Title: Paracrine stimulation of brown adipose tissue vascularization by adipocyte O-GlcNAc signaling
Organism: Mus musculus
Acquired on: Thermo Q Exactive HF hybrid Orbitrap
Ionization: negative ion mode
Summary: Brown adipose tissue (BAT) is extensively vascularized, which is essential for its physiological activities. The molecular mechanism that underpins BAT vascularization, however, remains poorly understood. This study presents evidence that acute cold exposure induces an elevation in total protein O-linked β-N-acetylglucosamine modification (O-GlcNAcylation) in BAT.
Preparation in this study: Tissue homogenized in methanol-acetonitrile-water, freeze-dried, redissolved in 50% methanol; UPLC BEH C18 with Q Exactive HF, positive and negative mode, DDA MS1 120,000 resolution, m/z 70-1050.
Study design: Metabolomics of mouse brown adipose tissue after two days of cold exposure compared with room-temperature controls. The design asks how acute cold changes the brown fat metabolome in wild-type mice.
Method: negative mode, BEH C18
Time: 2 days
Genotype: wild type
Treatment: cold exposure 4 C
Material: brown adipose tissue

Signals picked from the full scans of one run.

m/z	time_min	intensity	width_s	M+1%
102.957	6.95	1.1e5	4	-
514.284	6.95	2.1e4	4	32
343.158	6.95	1.6e4	2	-
187.128	6.95	1.4e4	2	-
244.101	6.96	1.6e5	3	10
255.121	6.96	1.2e5	3	8
272.111	6.96	3.7e4	3	-
323.109	6.96	2.2e4	3	-
197.118	6.96	1.5e4	10	-
329.079	6.96	1.5e4	2	-
189.138	6.97	1.5e4	3	-
188.137	6.98	3.1e5	3	5
393.228	6.98	8.5e4	3	23
187.139	6.98	1.3e4	2	-
239.067	6.99	3.1e4	3	-
165.019	7.00	2.9e5	17	-
121.030	7.00	1.6e5	3	-
231.160	7.00	2.3e4	4	-
238.145	7.00	1.6e4	3	-
329.233	7.01	6.7e4	4	-
179.071	7.01	1.8e4	3	-
389.197	7.01	1.7e4	3	-
363.125	7.02	5.2e4	3	20
282.936	7.02	2.0e4	174	-
166.051	7.02	1.7e4	3	-
431.112	7.02	1.5e4	3	-
215.165	7.03	2.4e4	4	-
211.134	7.05	1.7e5	3	14
327.218	7.05	2.1e4	4	18
448.307	7.05	1.8e4	3	-
288.164	7.05	1.8e4	3	-
346.235	7.06	3.1e4	3	-
363.225	7.06	2.5e4	3	-
336.206	7.06	1.6e4	3	-
281.143	7.06	1.5e4	2	-
276.127	7.07	3.4e4	3	11
422.912	7.07	1.4e4	83	-
389.229	7.08	4.2e4	3	21
362.210	7.08	3.4e4	4	14
372.239	7.08	3.1e4	4	29
354.925	7.08	2.2e4	122	-
121.030	7.10	1.6e5	8	-
255.160	7.10	1.4e4	5	-
267.160	7.11	1.3e5	3	15
329.233	7.11	7.2e4	5	22
374.255	7.11	2.5e4	4	24
226.145	7.11	2.2e4	3	-
256.192	7.12	3.4e4	3	-
223.028	7.12	1.8e4	3	-
354.228	7.12	1.6e4	3	-
121.944	7.14	5.6e4	165	-
187.134	7.15	2.6e5	3	10
208.145	7.15	1.9e4	3	-
283.191	7.15	1.6e4	5	-
316.208	7.16	1.6e4	3	-
362.210	7.17	2.9e4	4	-
281.176	7.17	1.6e4	5	-
389.229	7.18	4.2e4	3	20
408.203	7.18	3.8e4	3	21
372.239	7.18	3.5e4	4	22
286.937	7.18	2.8e4	123	-
381.184	7.18	2.7e4	3	-
278.143	7.18	1.4e4	3	-
383.181	7.18	1.4e4	2	-
257.176	7.19	1.1e5	3	13
199.134	7.19	2.9e4	9	-
121.030	7.20	1.5e5	4	-
353.233	7.20	2.3e4	3	-
102.957	7.21	1.3e5	12	-
185.118	7.21	3.6e4	4	-
326.930	7.21	1.5e4	89	-
218.950	7.23	3.8e4	125	-
325.202	7.23	2.8e4	4	21
405.224	7.24	4.6e4	5	21
378.205	7.24	2.2e4	5	-
211.134	7.24	2.1e4	4	-
324.218	7.24	2.0e4	5	28
388.234	7.24	1.9e4	9	-
213.056	7.25	5.5e4	3	14
224.129	7.25	1.6e4	4	-
257.176	7.26	1.1e5	3	-
268.192	7.27	3.0e4	4	17
239.165	7.27	2.7e4	11	-
311.186	7.29	5.4e4	3	20
313.148	7.29	2.0e4	3	-
119.947	7.30	1.7e5	41	-
246.153	7.30	9.9e4	3	11
343.158	7.30	3.8e4	3	-
314.141	7.30	1.9e4	3	-
448.307	7.31	2.0e4	3	-
226.145	7.31	1.6e4	4	-
323.223	7.32	5.3e4	3	17
99.009	7.33	1.6e4	285	-
221.155	7.34	3.2e5	3	14
361.163	7.34	2.9e5	3	16
378.153	7.34	2.2e5	3	19
356.171	7.34	1.3e5	3	19
329.152	7.34	1.3e5	3	17
429.151	7.34	7.9e4	3	20
220.147	7.34	7.3e4	3	-
73.295	7.34	5.6e4	3	-
351.134	7.34	5.3e4	3	17
587.359	7.34	3.6e4	3	-
497.137	7.34	3.1e4	3	-
419.122	7.34	1.9e4	3	-
73.296	7.34	1.5e4	3	-
446.141	7.34	1.4e4	3	-
299.186	7.34	1.3e4	4	-
451.132	7.34	1.3e4	3	-
431.171	7.35	3.1e4	3	23
155.108	7.35	1.4e4	3	-
223.028	7.36	5.0e4	3	-
299.026	7.36	1.5e4	4	-
313.148	7.37	8.4e4	3	15
297.047	7.39	2.9e4	3	-
239.165	7.40	1.1e5	3	12
241.144	7.40	1.7e4	7	-
254.176	7.40	1.5e4	4	-
239.129	7.42	2.3e5	3	13
193.087	7.42	1.3e5	5	11
195.139	7.42	6.5e4	3	10
354.228	7.42	1.5e4	4	-
464.301	7.43	5.5e4	3	28
272.186	7.43	1.7e4	3	-
533.311	7.44	4.2e4	6	32
325.148	7.44	3.5e4	3	-
426.145	7.44	2.8e4	3	-
476.265	7.44	1.6e4	3	27
356.244	7.45	2.6e4	4	19
177.092	7.45	2.5e4	3	-
355.158	7.46	7.8e4	3	22
377.140	7.47	1.3e4	3	-
550.301	7.48	1.4e4	3	-
181.160	7.48	1.4e4	4	-
129.976	7.49	2.6e5	172	-
281.176	7.49	1.5e4	7	-
227.165	7.50	1.8e4	12	-
251.165	7.50	1.5e4	6	-
453.286	7.51	5.3e4	3	30
309.171	7.51	2.9e4	3	21
263.165	7.51	2.7e4	3	-
407.280	7.51	1.8e4	3	-
223.134	7.52	1.2e5	3	13
420.250	7.55	1.2e5	3	25
374.245	7.55	6.4e4	3	25
437.240	7.55	4.3e4	3	26
278.143	7.55	3.7e4	3	-
498.289	7.55	3.2e4	3	29
974.009	7.55	1.8e4	3	86
387.214	7.56	1.3e5	4	23
451.270	7.56	1.1e5	3	25
360.195	7.56	9.6e4	3	16
370.223	7.56	7.4e4	3	-
324.218	7.56	6.3e4	4	20
325.202	7.56	2.7e4	5	-
121.030	7.57	2.2e5	22	-
448.307	7.58	9.6e4	3	28
285.207	7.58	2.6e4	5	-
235.121	7.59	1.9e5	3	12
221.155	7.59	1.7e5	3	13
355.187	7.59	1.6e5	3	16
116.072	7.59	8.3e4	370	5
297.047	7.59	5.7e4	3	-
292.192	7.59	2.9e4	4	29
228.160	7.59	2.6e4	3	-
343.213	7.59	2.2e4	4	-
84.551	7.59	1.5e4	3	-
215.165	7.60	2.2e5	3	13
241.181	7.60	1.4e5	3	15
158.979	7.60	1.3e5	109	-
270.207	7.60	7.8e4	3	17
204.973	7.60	7.2e4	6	-
226.966	7.60	5.5e4	244	14
96.960	7.60	4.6e4	166	-
448.161	7.60	3.8e4	4	28
152.978	7.60	3.3e4	109	-
294.953	7.60	2.9e4	204	-
239.165	7.60	2.2e4	4	-
107.795	7.60	2.0e4	2	-
84.991	7.60	1.9e4	137	-
190.109	7.60	1.8e4	6	-
124.007	7.60	1.4e4	9	-
282.207	7.60	1.4e4	2	-
180.034	7.60	1.3e4	7	-
369.195	7.60	1.3e4	4	-
265.108	7.60	1.3e4	2	-
121.030	7.61	2.7e5	10	8
201.150	7.61	8.5e4	3	11
257.176	7.61	6.2e4	4	14
310.931	7.61	4.1e4	245	-
553.342	7.61	2.4e4	3	-
779.327	7.61	2.2e4	2	-
206.970	7.61	2.0e4	6	-
308.099	7.61	1.3e4	15	-
301.121	7.62	9.8e4	3	17
258.942	7.62	1.7e4	102	-
223.028	7.63	1.4e5	3	-
281.137	7.63	9.9e4	3	14
240.059	7.63	4.5e4	4	-
224.028	7.63	1.9e4	3	-
601.328	7.63	1.6e4	4	-
249.149	7.64	3.8e4	3	-
298.127	7.64	3.8e4	3	-
349.124	7.64	2.5e4	3	-
271.108	7.64	1.7e4	2	-
253.181	7.66	3.2e4	6	-
243.160	7.66	1.3e4	10	-
259.191	7.67	4.7e4	3	-
283.191	7.67	3.1e4	4	-
308.223	7.67	1.4e4	3	-
357.174	7.68	8.9e4	3	17
353.233	7.68	4.5e4	4	18
355.249	7.68	1.3e4	2	-
327.163	7.69	1.7e5	3	-
327.218	7.69	3.3e4	3	-
325.148	7.69	1.7e4	8	-
321.077	7.70	2.8e4	4	16
157.123	7.70	2.7e4	4	-
330.138	7.70	2.0e4	2	-
281.137	7.71	6.9e4	3	-
369.174	7.71	4.7e4	3	16
298.127	7.71	3.6e4	3	-
262.074	7.71	1.8e4	6	-
349.124	7.71	1.7e4	3	-
343.249	7.71	1.4e4	6	-
237.149	7.72	2.7e5	3	16
169.123	7.72	3.3e4	4	-
305.137	7.72	1.5e4	3	-
248.080	7.73	3.0e4	12	-
297.047	7.73	1.7e4	2	-
306.146	7.73	1.3e4	2	-
371.190	7.74	2.2e4	3	-
499.306	7.75	2.0e4	3	38
271.191	7.77	3.1e4	3	-
425.103	7.78	4.3e4	3	30
277.144	7.78	3.7e4	4	15
285.207	7.79	3.3e4	3	18
354.229	7.79	1.4e4	3	-
200.012	7.80	4.6e4	3	-
202.009	7.80	1.6e4	3	-
285.126	7.80	1.4e4	3	-
514.284	7.81	1.0e5	3	27
348.231	7.81	1.5e4	6	-
339.163	7.82	4.4e4	3	23
533.311	7.82	3.7e4	3	34
550.301	7.82	2.9e4	3	34
523.282	7.82	2.0e4	3	-
314.179	7.83	2.5e4	3	-
335.051	7.83	1.3e4	5	-
283.191	7.84	7.0e4	3	14
369.174	7.84	4.3e4	3	23
318.174	7.84	1.3e4	3	-
272.169	7.87	5.4e4	3	11
239.159	7.87	1.7e4	3	-
165.019	7.88	3.3e5	30	-
285.164	7.88	2.6e4	3	-
325.202	7.89	4.3e4	3	23
305.176	7.89	3.6e4	3	22
407.240	7.89	2.5e4	3	-
390.250	7.90	2.5e4	3	-
380.221	7.90	2.1e4	3	-
294.084	7.90	1.8e4	3	-
342.174	7.92	3.8e4	3	20
374.255	7.92	2.9e4	8	-
364.226	7.92	2.2e4	6	-
391.245	7.92	1.6e4	7	-
459.202	7.93	1.0e5	3	24
449.173	7.93	2.4e4	3	-
277.144	7.94	1.8e4	4	-
371.207	7.94	1.5e4	3	-
372.239	7.95	5.7e4	4	-
243.196	7.95	4.3e4	3	-
272.169	7.95	3.0e4	3	-
340.156	7.95	1.5e4	3	-
517.316	7.95	1.4e4	2	-
354.229	7.96	1.7e4	6	-
287.222	7.97	3.6e4	3	-
327.218	7.98	4.5e4	7	19
506.193	7.98	2.2e4	3	-
299.026	7.98	1.8e4	3	-
479.174	7.98	1.8e4	3	-
443.197	7.98	1.6e4	3	-
447.134	7.98	1.5e4	3	-
309.207	7.99	1.6e5	5	18
344.154	7.99	3.7e4	3	-
307.191	7.99	2.8e4	3	15
489.203	7.99	1.4e4	2	-
483.151	8.00	2.6e4	10	26
473.269	8.00	1.9e4	3	-
241.072	8.01	4.5e4	9	22
277.181	8.01	3.3e4	4	-
284.223	8.03	2.1e5	3	15
356.244	8.03	9.3e4	5	19
215.165	8.03	3.5e4	3	-
239.165	8.03	3.4e4	4	-
373.234	8.03	2.0e4	7	-
341.179	8.04	9.8e4	3	21
371.190	8.04	4.2e4	3	23
281.121	8.04	1.7e4	4	-
311.223	8.07	2.5e5	9	19
379.210	8.07	1.8e4	8	-
179.108	8.08	2.8e4	3	-
372.239	8.09	1.3e5	5	20
249.149	8.09	4.7e4	3	-
328.213	8.09	4.6e4	3	18
389.229	8.09	2.4e4	8	25
362.210	8.10	4.8e4	7	20
259.191	8.10	3.5e4	4	-
241.181	8.11	1.4e5	3	13
354.229	8.11	1.3e5	2	19
344.200	8.11	6.4e4	3	21
371.219	8.11	3.1e4	4	-
308.223	8.11	6.1e4	4	18
229.181	8.13	2.8e4	5	-
337.119	8.13	2.7e4	3	-
335.223	8.13	2.0e4	5	-
354.109	8.13	1.8e4	3	-
283.152	8.14	1.9e5	3	16
300.143	8.14	1.2e5	3	-
351.140	8.14	5.3e4	3	-
194.082	8.14	3.5e4	3	-
273.124	8.14	3.3e4	3	-
419.127	8.14	2.1e4	3	-
323.223	8.15	1.3e5	3	20
327.218	8.16	2.8e5	5	18
171.103	8.16	7.2e4	6	12
209.118	8.16	5.2e4	7	-
395.205	8.16	4.8e4	5	23
283.191	8.16	4.7e4	5	16
335.150	8.16	4.3e4	4	-
291.196	8.16	4.2e4	5	17
267.196	8.16	2.7e4	4	-
363.194	8.16	2.4e4	3	-
137.097	8.16	2.2e4	4	-
97.012	8.16	2.0e4	219	-
463.192	8.16	1.8e4	5	-
431.171	8.16	1.5e4	3	-
353.179	8.17	6.9e4	3	-
346.215	8.17	5.7e4	3	20
249.153	8.17	3.3e4	3	-
373.234	8.17	2.0e4	6	-
223.134	8.17	1.9e4	4	-
476.192	8.17	1.8e4	3	-
365.164	8.17	1.4e4	4	-
195.139	8.18	7.5e4	3	-
265.181	8.18	1.7e4	7	-
285.207	8.19	1.4e5	3	17
375.140	8.19	1.0e5	3	16
344.200	8.19	9.5e4	3	15
354.229	8.19	9.4e4	3	21
297.124	8.19	7.7e4	3	18
443.127	8.19	4.5e4	3	-
479.337	8.19	4.4e4	2	-
371.219	8.19	3.2e4	3	-
365.111	8.19	2.1e4	3	-
179.144	8.19	1.7e4	3	-
465.109	8.19	1.3e4	3	-
267.114	8.21	5.0e4	4	16
227.165	8.21	3.9e4	4	-
328.249	8.21	2.2e4	3	-
287.222	8.21	2.1e4	3	-
397.122	8.21	1.8e4	3	-
433.099	8.21	1.4e4	3	-
253.181	8.22	2.7e5	2	14
338.158	8.22	1.6e4	2	-
284.223	8.22	1.5e4	2	-
277.144	8.23	3.1e4	3	-
395.244	8.23	2.4e4	2	-
517.317	8.26	6.5e4	3	34
534.306	8.26	1.8e4	3	-
307.077	8.26	1.4e4	3	-
256.192	8.26	1.3e4	3	-
248.080	8.26	3.1e5	9	25
291.160	8.26	4.4e4	15	19
497.167	8.28	1.7e5	9	26
519.148	8.28	5.9e4	10	29
308.223	8.28	5.0e4	3	17
360.275	8.28	2.4e4	4	-
381.226	8.28	1.9e4	3	-
470.994	8.28	1.7e4	3	-
267.196	8.29	4.3e4	4	14
243.196	8.29	4.0e4	3	15
498.289	8.29	3.2e4	4	22
316.195	8.29	2.3e4	3	-
249.078	8.29	2.3e4	10	-
587.137	8.29	2.0e4	9	29
171.139	8.29	2.0e4	3	-
397.108	8.30	3.3e5	3	25
443.114	8.30	4.3e4	3	32
433.085	8.30	3.3e4	3	29
460.104	8.30	3.0e4	4	26
250.929	8.30	1.5e4	64	-
277.144	8.31	1.3e5	3	17
362.122	8.31	1.6e4	3	-
345.132	8.31	1.3e4	3	-
407.280	8.31	8.8e4	3	30
475.268	8.31	2.5e4	3	-
453.285	8.31	2.3e4	3	-
445.292	8.32	1.4e4	3	-
308.099	8.33	2.5e4	4	-
